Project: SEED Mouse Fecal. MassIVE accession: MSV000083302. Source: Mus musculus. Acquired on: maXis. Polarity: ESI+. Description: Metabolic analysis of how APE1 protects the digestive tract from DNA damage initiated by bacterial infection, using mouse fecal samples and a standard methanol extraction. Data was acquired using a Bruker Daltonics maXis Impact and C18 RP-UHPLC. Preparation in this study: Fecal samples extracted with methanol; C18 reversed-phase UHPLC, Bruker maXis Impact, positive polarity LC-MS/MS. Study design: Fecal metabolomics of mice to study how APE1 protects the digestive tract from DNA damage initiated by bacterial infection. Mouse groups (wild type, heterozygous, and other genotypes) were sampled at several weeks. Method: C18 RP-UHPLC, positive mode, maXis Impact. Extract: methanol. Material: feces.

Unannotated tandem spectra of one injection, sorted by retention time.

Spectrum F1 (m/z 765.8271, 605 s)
top (70-100%) | 765.826
low (0-10%) | 115.073 / 117.089 / 123.039 / 137.054 / 193.080 / 195.097 / 197.075 / 209.077 / 237.104 / 255.114 / 329.149 / 393.203 / 447.282 / 505.329 / 556.332 / 621.407 / 679.447

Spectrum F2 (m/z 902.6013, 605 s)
top (70-100%) | 902.601
low (0-10%) | 123.040 / 137.054 / 175.128 / 181.081 / 197.074 / 389.241 / 447.283 / 505.321 / 563.364 / 621.408 / 679.449 / 843.537 / 843.872 / 844.206 / 844.543 / 844.870 / 899.430

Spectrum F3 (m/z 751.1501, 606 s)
top (70-100%) | 751.149
low (0-10%) | 99.080 / 115.073 / 117.089 / 123.040 / 137.054 / 181.080 / 195.097 / 197.074 / 237.106 / 255.113 / 349.180 / 447.273 / 505.312 / 563.354 / 621.395 / 679.436 / 737.488

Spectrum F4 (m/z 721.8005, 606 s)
top (70-100%) | 721.798
mid (10-30%) | 719.198
low (0-10%) | 117.088 / 123.039 / 137.055 / 175.129 / 197.074 / 209.075 / 237.103 / 329.151 / 369.177 / 403.186 / 505.320 / 718.950 / 719.446 / 719.699 / 719.952 / 720.192

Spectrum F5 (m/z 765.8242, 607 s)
top (70-100%) | 765.823
low (0-10%) | 97.063 / 123.039 / 137.056 / 197.074 / 209.074 / 211.092 / 237.105 / 255.113 / 271.109 / 329.146 / 393.200 / 447.278 / 706.784 / 707.124 / 707.457 / 721.799 / 763.396

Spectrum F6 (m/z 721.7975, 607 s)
top (70-100%) | 721.795
low (0-10%) | 87.043 / 115.073 / 117.088 / 123.039 / 157.120 / 175.128 / 181.079 / 195.093 / 197.074 / 329.149 / 505.319 / 563.357 / 718.943 / 719.193 / 719.447 / 719.692 / 719.943

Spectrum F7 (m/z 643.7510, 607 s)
top (70-100%) | 643.748
low (0-10%) | 117.088 / 123.038 / 137.054 / 175.129 / 181.077 / 195.093 / 197.073 / 209.073 / 211.088 / 223.087 / 237.104 / 251.116 / 255.115 / 323.137 / 329.148 / 641.490 / 641.529

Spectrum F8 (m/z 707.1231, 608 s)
top (70-100%) | 707.119
low (0-10%) | 99.079 / 108.081 / 117.088 / 123.039 / 137.055 / 157.117 / 175.129 / 181.080 / 197.073 / 209.072 / 255.115 / 295.143 / 329.148 / 387.192 / 403.183 / 704.181 / 704.427

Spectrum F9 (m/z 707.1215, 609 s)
top (70-100%) | 707.119
low (0-10%) | 115.072 / 117.088 / 123.038 / 137.052 / 157.119 / 175.128 / 181.077 / 195.093 / 197.073 / 255.114 / 329.146 / 389.242 / 403.179 / 447.278 / 621.398 / 704.435 / 705.345

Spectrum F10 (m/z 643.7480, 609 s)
top (70-100%) | 643.748
low (0-10%) | 117.089 / 123.039 / 137.054 / 181.078 / 195.092 / 197.075 / 211.089 / 237.103 / 253.100 / 255.113 / 313.150 / 325.152 / 327.133 / 329.146 / 341.147 / 505.321 / 641.493

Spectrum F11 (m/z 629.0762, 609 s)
top (70-100%) | 629.072
low (0-10%) | 123.038 / 137.054 / 181.079 / 197.074 / 209.072 / 211.088 / 237.102 / 255.113 / 295.143 / 329.148 / 389.242 / 447.279 / 505.319 / 563.359 / 571.490 / 627.389 / 627.507

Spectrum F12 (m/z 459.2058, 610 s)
top (70-100%) | 123.038
high (30-70%) | 137.053 / 181.079 / 183.057 / 197.073 / 255.113
mid (10-30%) | 123.077 / 165.046 / 179.062 / 193.079 / 195.094 / 237.102 / 251.119 / 269.129 / 325.153 / 329.147 / 457.227 / 457.337

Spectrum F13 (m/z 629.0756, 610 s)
top (70-100%) | 629.074
low (0-10%) | 117.089 / 123.038 / 181.079 / 197.074 / 221.110 / 253.101 / 255.115 / 267.112 / 295.144 / 311.140 / 329.148 / 389.241 / 447.282 / 505.319 / 621.403 / 627.390 / 627.516

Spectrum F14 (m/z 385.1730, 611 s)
top (70-100%) | 123.039 / 255.114
high (30-70%) | 121.060 / 179.063 / 181.080 / 183.058 / 237.103
mid (10-30%) | 123.077 / 137.053 / 177.083 / 179.100 / 193.078 / 195.095 / 197.076 / 209.074 / 223.086 / 253.097 / 256.117

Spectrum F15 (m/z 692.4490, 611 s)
top (70-100%) | 692.446
low (0-10%) | 99.078 / 117.089 / 123.039 / 157.119 / 175.128 / 181.079 / 195.094 / 209.073 / 237.104 / 255.113 / 329.147 / 385.170 / 387.190 / 405.230 / 447.278 / 505.319 / 563.361

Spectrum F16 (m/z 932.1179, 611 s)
top (70-100%) | 932.118
low (0-10%) | 117.089 / 123.039 / 175.129 / 186.119 / 389.241 / 447.279 / 505.316 / 563.359 / 621.401 / 679.438 / 737.485 / 738.484 / 795.522 / 877.547 / 877.892 / 878.223 / 930.611

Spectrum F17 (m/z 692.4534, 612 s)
top (70-100%) | 692.451
low (0-10%) | 99.080 / 115.073 / 117.089 / 123.040 / 137.055 / 157.120 / 181.080 / 197.076 / 251.122 / 255.115 / 329.153 / 417.256 / 446.275 / 447.285 / 505.326 / 621.406 / 679.446

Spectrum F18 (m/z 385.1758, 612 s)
top (70-100%) | 255.115
high (30-70%) | 123.040 / 181.080 / 183.058 / 197.074 / 237.107
mid (10-30%) | 121.060 / 125.019 / 137.055 / 164.078 / 179.064 / 179.102 / 195.094 / 209.074 / 223.091 / 251.119 / 253.102 / 383.202

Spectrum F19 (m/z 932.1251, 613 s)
top (70-100%) | 932.124
low (0-10%) | 117.090 / 175.129 / 186.120 / 389.243 / 447.281 / 505.325 / 563.361 / 621.406 / 679.443 / 737.484 / 795.526 / 853.568 / 877.569 / 877.898 / 878.233 / 878.555 / 930.614

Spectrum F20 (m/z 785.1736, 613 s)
top (70-100%) | 785.173
low (0-10%) | 99.081 / 117.089 / 123.040 / 137.056 / 175.130 / 181.081 / 195.097 / 197.076 / 209.074 / 211.089 / 221.112 / 237.105 / 255.114 / 369.181 / 399.189 / 425.209 / 783.644

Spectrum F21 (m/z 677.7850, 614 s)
top (70-100%) | 677.782
mid (10-30%) | 675.182
low (0-10%) | 117.091 / 123.040 / 137.055 / 181.082 / 195.098 / 197.076 / 209.076 / 223.089 / 237.108 / 255.119 / 329.153 / 563.367 / 674.930 / 675.430 / 675.683 / 675.932

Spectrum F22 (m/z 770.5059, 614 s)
top (70-100%) | 770.505
low (0-10%) | 117.089 / 123.041 / 137.058 / 181.083 / 193.083 / 195.098 / 197.078 / 209.078 / 211.092 / 237.106 / 255.118 / 267.117 / 341.153 / 369.184 / 505.328 / 679.453 / 766.743

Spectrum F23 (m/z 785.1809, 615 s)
top (70-100%) | 785.179
low (0-10%) | 117.090 / 123.041 / 137.056 / 157.121 / 181.081 / 195.097 / 197.077 / 209.078 / 211.091 / 237.108 / 255.117 / 385.178 / 393.207 / 403.190 / 447.285 / 505.318 / 737.488

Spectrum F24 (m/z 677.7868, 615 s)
top (70-100%) | 677.785
low (0-10%) | 117.092 / 123.041 / 137.058 / 175.132 / 181.082 / 197.078 / 209.078 / 255.117 / 329.155 / 447.291 / 453.289 / 621.414 / 674.933 / 675.185 / 675.433 / 675.685 / 675.937

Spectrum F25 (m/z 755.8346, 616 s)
top (70-100%) | 755.833
low (0-10%) | 117.089 / 123.043 / 137.055 / 181.084 / 193.082 / 195.099 / 197.079 / 209.078 / 211.095 / 223.093 / 255.120 / 311.144 / 329.156 / 385.180 / 389.246 / 447.291 / 505.328

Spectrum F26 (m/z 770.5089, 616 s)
top (70-100%) | 770.508
low (0-10%) | 117.091 / 123.041 / 137.057 / 175.132 / 177.088 / 181.084 / 195.097 / 197.077 / 209.077 / 223.094 / 237.105 / 271.112 / 349.181 / 409.260 / 447.280 / 621.403 / 679.453

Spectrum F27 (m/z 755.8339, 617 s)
top (70-100%) | 755.832
low (0-10%) | 115.075 / 117.091 / 123.041 / 133.084 / 137.057 / 181.083 / 193.083 / 195.098 / 197.078 / 211.092 / 237.107 / 255.118 / 329.153 / 389.252 / 447.291 / 467.303 / 753.364

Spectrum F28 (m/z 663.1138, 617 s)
top (70-100%) | 663.110
low (0-10%) | 117.090 / 123.042 / 137.057 / 175.132 / 179.066 / 181.082 / 193.083 / 195.097 / 197.078 / 221.116 / 223.095 / 237.110 / 255.119 / 329.155 / 341.156 / 389.250 / 447.287

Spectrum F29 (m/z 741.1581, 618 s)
top (70-100%) | 741.157
low (0-10%) | 115.075 / 123.042 / 137.057 / 175.132 / 181.083 / 195.099 / 197.076 / 209.077 / 233.175 / 237.106 / 255.120 / 267.119 / 271.112 / 329.156 / 417.258 / 737.495 / 739.358

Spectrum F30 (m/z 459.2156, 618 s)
top (70-100%) | 123.042
high (30-70%) | 137.057 / 181.083 / 183.062 / 193.083 / 197.077 / 255.120 / 269.134
mid (10-30%) | 138.064 / 165.052 / 179.066 / 211.093 / 221.115 / 237.107 / 251.124 / 253.140 / 457.235 / 457.345

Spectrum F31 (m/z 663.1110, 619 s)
top (70-100%) | 663.109
low (0-10%) | 108.086 / 117.091 / 123.042 / 181.082 / 193.084 / 195.097 / 197.080 / 209.075 / 211.095 / 223.093 / 255.120 / 267.120 / 329.154 / 402.258 / 447.288 / 496.330 / 563.370

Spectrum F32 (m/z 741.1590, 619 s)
top (70-100%) | 741.158
low (0-10%) | 117.091 / 123.041 / 137.057 / 157.122 / 175.131 / 181.083 / 195.099 / 197.077 / 223.094 / 237.107 / 255.118 / 329.154 / 381.182 / 389.252 / 403.244 / 447.283 / 737.490

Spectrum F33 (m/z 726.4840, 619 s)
top (70-100%) | 726.482
low (0-10%) | 117.090 / 123.041 / 137.057 / 175.132 / 181.084 / 193.082 / 195.098 / 197.077 / 211.094 / 255.119 / 325.162 / 329.155 / 369.184 / 722.714 / 722.962 / 723.214 / 723.469

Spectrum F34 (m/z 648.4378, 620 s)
top (70-100%) | 648.434
low (0-10%) | 117.090 / 123.041 / 137.057 / 175.131 / 181.083 / 197.076 / 209.076 / 255.120 / 329.156 / 389.244 / 409.264 / 438.283 / 447.290 / 467.308 / 505.333 / 621.413 / 645.535

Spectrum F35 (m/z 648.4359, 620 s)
top (70-100%) | 648.434
low (0-10%) | 117.091 / 123.041 / 137.057 / 175.133 / 181.082 / 195.097 / 197.077 / 211.093 / 255.116 / 329.156 / 389.248 / 409.262 / 447.288 / 505.331 / 563.372 / 621.410 / 645.538

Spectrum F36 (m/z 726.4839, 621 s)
top (70-100%) | 726.482
low (0-10%) | 117.090 / 123.042 / 181.084 / 195.100 / 197.077 / 237.109 / 255.118 / 329.154 / 385.182 / 389.251 / 447.289 / 497.321 / 679.458 / 722.713 / 722.964 / 723.213 / 723.470

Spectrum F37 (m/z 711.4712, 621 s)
top (70-100%) | 711.471
low (0-10%) | 117.091 / 123.041 / 137.058 / 175.132 / 179.103 / 195.098 / 197.077 / 209.077 / 223.094 / 233.173 / 237.108 / 255.121 / 329.154 / 387.198 / 389.247 / 403.193 / 447.294

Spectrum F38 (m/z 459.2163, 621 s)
top (70-100%) | 123.041 / 255.118
high (30-70%) | 137.056 / 165.051 / 181.082 / 183.063 / 193.083 / 197.078 / 237.108 / 457.343
mid (10-30%) | 123.079 / 139.073 / 195.098 / 251.123 / 253.105 / 269.135 / 329.152 / 457.231

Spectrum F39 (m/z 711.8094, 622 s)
top (70-100%) | 711.807
low (0-10%) | 117.091 / 123.041 / 157.121 / 181.083 / 193.083 / 197.078 / 209.078 / 211.092 / 237.108 / 253.101 / 255.118 / 329.154 / 403.188 / 409.262 / 417.259 / 475.305 / 504.321

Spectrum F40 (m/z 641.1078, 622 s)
top (70-100%) | 389.248 / 409.263 / 438.286 / 447.289 / 467.306
high (30-70%) | 117.090 / 123.041 / 137.057 / 181.083 / 197.077 / 329.154 / 351.220 / 380.242 / 409.763 / 438.787 / 496.322 / 505.328 / 525.345

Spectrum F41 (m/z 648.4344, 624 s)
top (70-100%) | 648.434
low (0-10%) | 117.091 / 123.041 / 137.056 / 181.083 / 197.077 / 255.120 / 329.154 / 380.242 / 389.247 / 409.260 / 438.285 / 447.287 / 467.305 / 505.331 / 563.374 / 621.410 / 645.537

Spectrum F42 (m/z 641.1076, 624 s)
top (70-100%) | 409.263 / 438.283
high (30-70%) | 117.090 / 123.042 / 197.077 / 237.108 / 331.205 / 380.244 / 389.249 / 438.786 / 447.292 / 467.304 / 467.806 / 496.327 / 505.330
mid (10-30%) | 186.124 / 209.077 / 351.219

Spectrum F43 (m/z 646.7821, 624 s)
top (70-100%) | 123.042 / 329.154 / 389.249 / 447.289 / 467.304
high (30-70%) | 117.091 / 181.083 / 195.098 / 197.078 / 237.109 / 255.120 / 380.242 / 409.262 / 496.323 / 505.330 / 563.367 / 621.412 / 643.521

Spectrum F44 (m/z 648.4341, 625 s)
top (70-100%) | 648.433
low (0-10%) | 117.090 / 123.041 / 329.154 / 341.156 / 380.242 / 389.247 / 409.262 / 438.282 / 447.288 / 467.303 / 496.324 / 505.328 / 563.372 / 621.411 / 645.416 / 645.669 / 645.916

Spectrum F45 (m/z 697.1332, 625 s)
top (70-100%) | 697.132
low (0-10%) | 117.090 / 123.042 / 137.057 / 175.131 / 181.082 / 193.081 / 197.078 / 209.077 / 237.107 / 255.122 / 329.154 / 387.196 / 389.246 / 453.291 / 621.415 / 648.432 / 679.447

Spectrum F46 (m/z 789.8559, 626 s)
top (70-100%) | 789.854
low (0-10%) | 87.045 / 117.091 / 123.041 / 137.055 / 181.083 / 193.083 / 197.078 / 209.077 / 211.094 / 255.116 / 329.154 / 387.202 / 403.189 / 418.249 / 447.288 / 505.312 / 787.616

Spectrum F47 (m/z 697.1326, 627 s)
top (70-100%) | 697.131
low (0-10%) | 117.090 / 123.042 / 137.056 / 181.082 / 193.081 / 195.098 / 197.077 / 209.077 / 237.107 / 255.119 / 329.154 / 389.245 / 447.285 / 477.301 / 482.308 / 505.337 / 563.372

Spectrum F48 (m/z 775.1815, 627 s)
top (70-100%) | 775.179
low (0-10%) | 99.080 / 117.092 / 123.041 / 137.057 / 181.083 / 195.098 / 197.076 / 209.078 / 211.094 / 237.106 / 255.119 / 267.118 / 271.114 / 283.112 / 329.154 / 446.280 / 773.627

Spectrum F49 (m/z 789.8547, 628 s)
top (70-100%) | 789.854
low (0-10%) | 117.091 / 123.041 / 175.134 / 177.088 / 181.083 / 197.076 / 255.118 / 271.114 / 329.154 / 385.180 / 389.243 / 447.286 / 563.360 / 592.371 / 679.447 / 737.494 / 787.653

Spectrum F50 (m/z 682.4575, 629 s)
top (70-100%) | 682.456
low (0-10%) | 117.090 / 123.041 / 137.057 / 181.084 / 197.077 / 211.092 / 237.108 / 255.118 / 329.153 / 389.248 / 409.262 / 447.286 / 505.329 / 678.685 / 678.938 / 679.187 / 679.446

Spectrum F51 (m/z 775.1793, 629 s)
top (70-100%) | 775.179
low (0-10%) | 115.074 / 123.041 / 137.056 / 175.132 / 181.084 / 197.078 / 209.076 / 237.108 / 255.122 / 269.132 / 387.196 / 397.179 / 399.197 / 403.186 / 425.259 / 447.288 / 563.374

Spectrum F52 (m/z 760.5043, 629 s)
top (70-100%) | 760.504
low (0-10%) | 117.091 / 123.042 / 137.057 / 181.083 / 195.099 / 197.077 / 209.077 / 223.091 / 237.108 / 253.103 / 255.114 / 329.155 / 403.191 / 443.222 / 757.378 / 757.611 / 758.985

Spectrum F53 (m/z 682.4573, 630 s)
top (70-100%) | 682.455
low (0-10%) | 123.040 / 179.068 / 181.082 / 193.082 / 197.078 / 209.077 / 255.120 / 267.119 / 295.148 / 329.154 / 431.280 / 433.272 / 621.410 / 678.686 / 678.942 / 679.187 / 679.443

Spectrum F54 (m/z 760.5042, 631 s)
top (70-100%) | 760.503
low (0-10%) | 115.075 / 117.092 / 123.041 / 137.056 / 175.131 / 181.083 / 195.099 / 197.077 / 209.077 / 237.110 / 255.118 / 329.151 / 443.220 / 490.308 / 621.418 / 737.491 / 758.985

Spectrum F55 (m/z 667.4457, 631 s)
top (70-100%) | 667.444
low (0-10%) | 117.090 / 123.041 / 137.057 / 181.083 / 195.097 / 197.076 / 209.078 / 211.092 / 237.108 / 255.119 / 329.154 / 389.246 / 447.292 / 467.309 / 505.329 / 563.368 / 621.412

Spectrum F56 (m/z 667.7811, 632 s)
top (70-100%) | 667.781
low (0-10%) | 123.041 / 175.133 / 181.081 / 193.083 / 197.077 / 209.078 / 255.120 / 351.220 / 389.248 / 409.264 / 438.283 / 447.288 / 467.305 / 496.326 / 505.330 / 563.373 / 621.410

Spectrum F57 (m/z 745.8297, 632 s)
top (70-100%) | 745.829
low (0-10%) | 117.091 / 123.041 / 175.130 / 181.082 / 195.099 / 197.077 / 209.077 / 211.092 / 255.118 / 329.154 / 369.185 / 385.179 / 447.289 / 468.295 / 621.408 / 679.452 / 743.605

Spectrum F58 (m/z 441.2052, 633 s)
top (70-100%) | 123.041
high (30-70%) | 181.081 / 193.082 / 195.099 / 197.079 / 209.078 / 255.119
mid (10-30%) | 137.057 / 177.088 / 179.068 / 179.103 / 183.060 / 223.094 / 235.129 / 237.108 / 251.123 / 295.150 / 439.226

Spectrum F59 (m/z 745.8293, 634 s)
top (70-100%) | 745.829
low (0-10%) | 123.042 / 137.055 / 175.131 / 181.082 / 197.079 / 209.076 / 237.107 / 255.118 / 329.154 / 387.199 / 410.253 / 447.290 / 468.296 / 497.318 / 526.336 / 679.457 / 737.490

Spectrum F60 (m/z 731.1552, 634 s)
top (70-100%) | 731.153
low (0-10%) | 117.090 / 123.040 / 137.056 / 175.131 / 181.084 / 195.097 / 197.077 / 209.077 / 223.092 / 237.110 / 255.118 / 295.148 / 329.155 / 388.240 / 505.328 / 728.610 / 729.597

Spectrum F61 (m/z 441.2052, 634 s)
top (70-100%) | 123.042
high (30-70%) | 121.061 / 137.056 / 177.088 / 179.067 / 181.082 / 183.061 / 193.082 / 209.078 / 223.091 / 235.128 / 237.107 / 255.117 / 439.226
mid (10-30%) | 165.050 / 195.098 / 197.078 / 251.121

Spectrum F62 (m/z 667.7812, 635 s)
top (70-100%) | 667.780
low (0-10%) | 117.091 / 123.042 / 137.057 / 181.082 / 329.153 / 380.244 / 389.248 / 409.262 / 438.283 / 447.287 / 467.303 / 467.809 / 496.324 / 496.826 / 505.331 / 563.373 / 621.410

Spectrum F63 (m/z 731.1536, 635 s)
top (70-100%) | 731.153
low (0-10%) | 123.041 / 137.057 / 157.121 / 197.078 / 237.108 / 251.123 / 255.119 / 329.155 / 385.183 / 409.261 / 438.286 / 446.278 / 447.285 / 505.327 / 621.407 / 728.612 / 729.613

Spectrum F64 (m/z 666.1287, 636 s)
top (70-100%) | 389.248 / 409.264 / 438.284 / 447.290 / 467.303 / 496.326 / 505.329
high (30-70%) | 117.091 / 123.041 / 197.079 / 209.077 / 329.151 / 371.236 / 380.241 / 438.782 / 467.806 / 563.372 / 621.412

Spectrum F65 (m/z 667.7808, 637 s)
top (70-100%) | 667.780
low (0-10%) | 117.091 / 123.041 / 313.197 / 351.220 / 380.241 / 389.248 / 409.263 / 409.765 / 438.283 / 438.785 / 447.289 / 467.304 / 467.804 / 496.322 / 505.331 / 563.370 / 621.412

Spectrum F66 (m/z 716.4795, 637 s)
top (70-100%) | 716.478
low (0-10%) | 123.040 / 137.057 / 175.131 / 181.082 / 197.077 / 209.076 / 237.106 / 255.119 / 313.158 / 329.154 / 447.288 / 505.329 / 667.446 / 667.775 / 668.115 / 713.596 / 714.960

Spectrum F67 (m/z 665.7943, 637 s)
top (70-100%) | 380.243 / 389.247 / 409.262 / 438.282 / 467.306 / 505.332 / 563.371 / 621.410
high (30-70%) | 117.090 / 123.041 / 137.056 / 175.133 / 181.082 / 197.077 / 409.764 / 447.291 / 467.804 / 496.325

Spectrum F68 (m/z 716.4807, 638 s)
top (70-100%) | 716.480
low (0-10%) | 117.091 / 123.042 / 137.057 / 157.122 / 181.081 / 197.078 / 209.077 / 255.118 / 267.120 / 329.157 / 438.282 / 447.293 / 667.449 / 667.781 / 668.119 / 713.596 / 714.961

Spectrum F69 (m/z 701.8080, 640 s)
top (70-100%) | 701.806
low (0-10%) | 117.091 / 123.042 / 137.057 / 181.083 / 193.083 / 195.099 / 197.079 / 209.079 / 237.108 / 255.120 / 267.118 / 311.145 / 329.156 / 341.157 / 385.180 / 387.200 / 699.595

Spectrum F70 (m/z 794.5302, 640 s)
top (70-100%) | 794.530
low (0-10%) | 117.091 / 123.042 / 137.057 / 175.131 / 181.084 / 195.099 / 197.077 / 211.094 / 223.092 / 255.118 / 267.121 / 387.200 / 389.248 / 396.238 / 415.190 / 483.800 / 563.368

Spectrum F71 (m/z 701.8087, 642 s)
top (70-100%) | 701.807
low (0-10%) | 123.042 / 137.058 / 181.085 / 195.099 / 197.078 / 209.079 / 237.111 / 251.125 / 255.120 / 267.121 / 329.157 / 387.199 / 389.249 / 438.288 / 489.321 / 698.655 / 699.579

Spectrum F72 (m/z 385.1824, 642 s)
top (70-100%) | 123.042 / 255.120
high (30-70%) | 181.084 / 183.062 / 237.109
mid (10-30%) | 121.063 / 137.058 / 138.064 / 177.088 / 179.069 / 179.103 / 193.084 / 195.100 / 197.079 / 209.078 / 223.095 / 253.140 / 383.203

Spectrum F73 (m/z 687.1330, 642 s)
top (70-100%) | 687.132
low (0-10%) | 117.091 / 123.042 / 137.057 / 181.084 / 193.083 / 195.100 / 197.079 / 209.079 / 255.121 / 329.157 / 438.286 / 447.293 / 467.307 / 496.327 / 679.456 / 685.431 / 685.573

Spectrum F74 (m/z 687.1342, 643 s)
top (70-100%) | 687.132
low (0-10%) | 123.041 / 137.057 / 193.084 / 195.099 / 197.080 / 209.079 / 255.120 / 329.156 / 389.252 / 409.271 / 438.286 / 447.293 / 467.307 / 505.334 / 621.418 / 685.434 / 685.572
